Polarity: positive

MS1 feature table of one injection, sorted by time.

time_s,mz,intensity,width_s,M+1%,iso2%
198,596.333,5.3e3,2,-,-
198,741.708,1.5e4,2,118,-
198,584.817,9.1e3,2,-,-
198,584.571,6.3e3,3,89,-
198,566.024,5.5e3,2,60,-
198,512.771,5.3e3,3,37,-
198,512.513,5.1e3,2,76,-
198,406.654,5.0e3,2,-,-
199,557.307,1.5e4,2,66,-
199,683.348,5.1e3,5,-,-
199,645.991,4.7e3,3,63,-
199,575.990,1.6e4,2,99,-
199,576.651,9.4e3,2,52,-
199,567.537,6.8e3,2,-,-
199,567.791,4.2e3,2,-,-
200,743.394,2.7e4,2,117,-
200,705.311,2.3e4,3,-,-
200,846.069,2.2e4,4,-,-
200,846.171,1.8e4,4,-,-
200,185.115,1.4e4,3,-,-
200,705.481,1.1e4,2,-,-
200,390.535,6.1e3,2,-,-
200,756.039,5.0e3,2,100,-
200,591.644,4.7e3,2,89,-
200,712.227,4.3e3,2,-,-
200,769.159,3.1e4,2,-,-
200,769.341,2.9e4,4,-,-
200,650.980,1.3e4,2,-,-
200,939.740,9.8e3,5,-,-
200,651.135,9.6e3,2,-,-
200,611.977,7.7e3,2,-,-
200,689.018,1.6e4,2,108,-
200,846.269,1.4e4,2,-,-
200,651.057,1.3e4,3,-,-
200,769.523,1.2e4,3,-,-
200,846.472,7.6e3,4,-,-
200,763.375,4.7e3,2,-,-
200,526.761,4.4e3,3,-,-
201,255.942,1.1e4,3,-,-
201,939.850,1.1e4,4,-,-
201,279.092,8.3e3,7,-,-
201,762.381,7.4e3,2,73,-
201,240.150,1.9e4,2,17,-
201,603.288,5.1e3,2,88,-
201,939.960,1.2e4,6,-,-
201,708.391,1.1e4,2,69,-
201,370.507,8.8e3,2,-,-
201,555.256,5.6e3,2,54,-
201,940.410,4.4e3,6,-,-
201,940.072,1.3e4,5,-,-
201,409.147,7.5e3,2,-,-
201,940.294,6.0e3,6,-,-
201,370.847,4.6e3,2,-,-
201,534.792,4.4e3,2,-,-
202,255.945,1.2e4,17,-,-
202,940.179,9.6e3,5,-,-
202,231.907,5.8e3,2,-,-
202,594.546,1.4e4,3,38,-
202,566.806,1.3e4,2,-,-
202,679.963,1.2e4,3,-,-
202,680.166,8.4e3,2,-,-
202,566.973,8.2e3,2,-,-
202,942.393,6.4e3,3,81,-
202,792.394,6.2e3,2,72,-
202,927.436,5.5e3,2,102,-
202,675.330,4.8e3,2,118,-
202,680.370,4.5e3,3,-,-
202,679.761,1.2e4,2,-,-
202,594.294,1.1e4,3,100,-
202,942.403,6.1e3,2,-,-
203,998.626,5.4e3,3,-,-
203,614.831,1.2e4,2,69,-
203,566.316,5.4e3,2,-,-
203,422.873,4.4e3,2,70,-
203,725.384,4.3e3,1,-,-
203,819.693,1.4e4,2,-,-
203,656.158,1.3e4,3,-,-
203,755.239,9.4e3,2,-,-
203,700.038,7.3e3,2,64,-
203,699.873,6.3e3,3,108,-
203,700.374,4.4e3,3,-,-
203,663.747,4.4e3,2,-,-
204,655.956,1.3e4,2,-,-
204,830.669,1.3e4,2,-,-
204,922.505,1.3e4,4,-,-
204,819.941,1.2e4,2,-,-
204,664.359,1.0e4,3,64,-
204,656.354,9.7e3,2,-,-
204,655.760,7.0e3,2,-,-
204,819.444,6.5e3,3,57,-
204,600.324,6.2e3,2,-,-
204,830.861,5.8e3,2,-,-
204,600.183,5.7e3,2,-,-
204,600.033,4.7e3,3,-,-
204,656.559,4.4e3,2,-,-
204,663.544,4.4e3,2,-,-
204,830.457,1.8e4,3,-,-
204,830.354,1.7e4,4,-,-
204,922.617,1.2e4,4,-,-
204,922.395,1.1e4,2,117,-
